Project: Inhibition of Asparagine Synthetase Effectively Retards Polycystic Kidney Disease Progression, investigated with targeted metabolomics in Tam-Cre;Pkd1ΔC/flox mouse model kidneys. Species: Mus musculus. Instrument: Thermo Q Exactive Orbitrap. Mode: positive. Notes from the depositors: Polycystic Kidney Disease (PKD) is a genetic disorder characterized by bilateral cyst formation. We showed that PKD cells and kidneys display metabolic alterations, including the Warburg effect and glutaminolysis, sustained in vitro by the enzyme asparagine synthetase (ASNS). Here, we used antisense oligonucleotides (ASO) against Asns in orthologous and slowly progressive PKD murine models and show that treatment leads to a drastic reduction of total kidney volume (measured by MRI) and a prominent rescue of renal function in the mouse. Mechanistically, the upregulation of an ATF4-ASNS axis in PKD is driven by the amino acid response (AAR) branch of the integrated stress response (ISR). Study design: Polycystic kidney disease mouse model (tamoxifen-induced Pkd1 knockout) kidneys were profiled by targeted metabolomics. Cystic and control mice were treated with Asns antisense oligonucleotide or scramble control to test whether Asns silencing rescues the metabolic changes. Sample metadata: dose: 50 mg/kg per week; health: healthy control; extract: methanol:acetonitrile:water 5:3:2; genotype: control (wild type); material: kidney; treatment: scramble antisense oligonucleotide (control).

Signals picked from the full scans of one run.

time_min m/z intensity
2.36 424.363 2.3e5
2.36 445.120 2.1e5
2.36 657.447 1.7e5
2.36 686.464 1.7e5
2.36 701.139 1.5e5
2.36 723.143 9.1e4
2.36 417.261 7.9e4
2.37 68.938 1.5e6
2.37 641.367 7.5e5
2.37 380.337 6.5e5
2.37 379.305 5.2e5
2.37 69.049 5.2e5
2.37 603.411 4.0e5
2.37 69.488 2.7e5
2.37 378.321 2.6e5
2.37 788.523 2.3e5
2.37 648.468 2.2e5
2.37 671.788 1.6e5
2.37 373.235 1.5e5
2.37 673.440 1.2e5
2.37 422.348 1.2e5
2.37 813.617 8.9e4
2.37 291.253 1.8e6
2.37 597.340 1.1e6
2.37 790.539 8.9e5
2.37 559.384 6.1e5
2.37 604.442 4.2e5
2.37 772.528 3.8e5
2.37 428.373 2.6e5
2.37 527.403 2.2e5
2.37 642.437 2.1e5
2.37 748.527 2.1e5
2.37 688.115 1.4e5
2.37 786.505 1.2e5
2.37 628.431 8.3e4
2.37 408.257 7.4e4
2.38 553.314 7.1e5
2.38 515.358 6.7e5
2.38 560.416 5.0e5
2.38 657.113 2.5e5
2.38 336.311 2.5e5
2.38 629.414 1.8e5
2.38 334.295 1.6e5
2.38 657.782 1.4e5
2.38 658.765 1.4e5
2.38 614.738 1.3e5
2.38 385.347 1.1e5
2.38 530.382 8.4e4
2.38 202.109 3.2e5
2.38 174.090 1.3e5
2.38 399.251 1.7e6
2.38 163.098 1.3e6
2.38 516.390 7.9e5
2.38 179.093 7.2e5
2.38 95.061 7.2e5
2.38 470.348 6.3e5
2.38 509.288 6.2e5
2.38 471.332 5.6e5
2.38 136.087 4.7e5
2.38 514.374 4.2e5
2.38 161.082 3.9e5
2.38 166.097 3.8e5
2.38 160.074 2.5e5
2.38 138.066 2.1e5
2.38 175.098 2.0e5
2.38 177.113 2.0e5
2.38 221.154 1.7e5
2.38 200.093 1.6e5
2.38 123.055 1.3e5
2.38 137.082 1.2e5
2.38 162.090 1.1e5
2.38 644.424 9.9e4
2.38 424.260 9.6e4
2.38 84.056 9.5e4
2.39 472.363 1.3e6
2.39 427.305 1.0e6
2.39 123.079 9.9e5
2.39 465.261 6.7e5
2.39 421.234 6.6e5
2.39 84.064 2.6e5
2.39 613.087 2.0e5
2.39 598.745 1.7e5
2.39 615.073 1.4e5
2.39 89.059 7.3e4
2.39 383.279 1.7e6
2.39 428.337 1.0e6
2.39 271.154 1.7e5
2.39 67.042 9.9e4
2.40 426.321 9.0e5
2.40 382.295 5.7e5
2.40 384.311 4.9e5
2.40 227.128 4.7e5
2.40 372.347 3.1e5
2.40 377.209 2.9e5
2.40 100.040 2.5e5
2.40 286.310 2.3e5
2.40 627.762 2.1e5
2.40 339.253 1.5e5
2.40 288.199 1.1e5
2.40 644.089 1.1e5
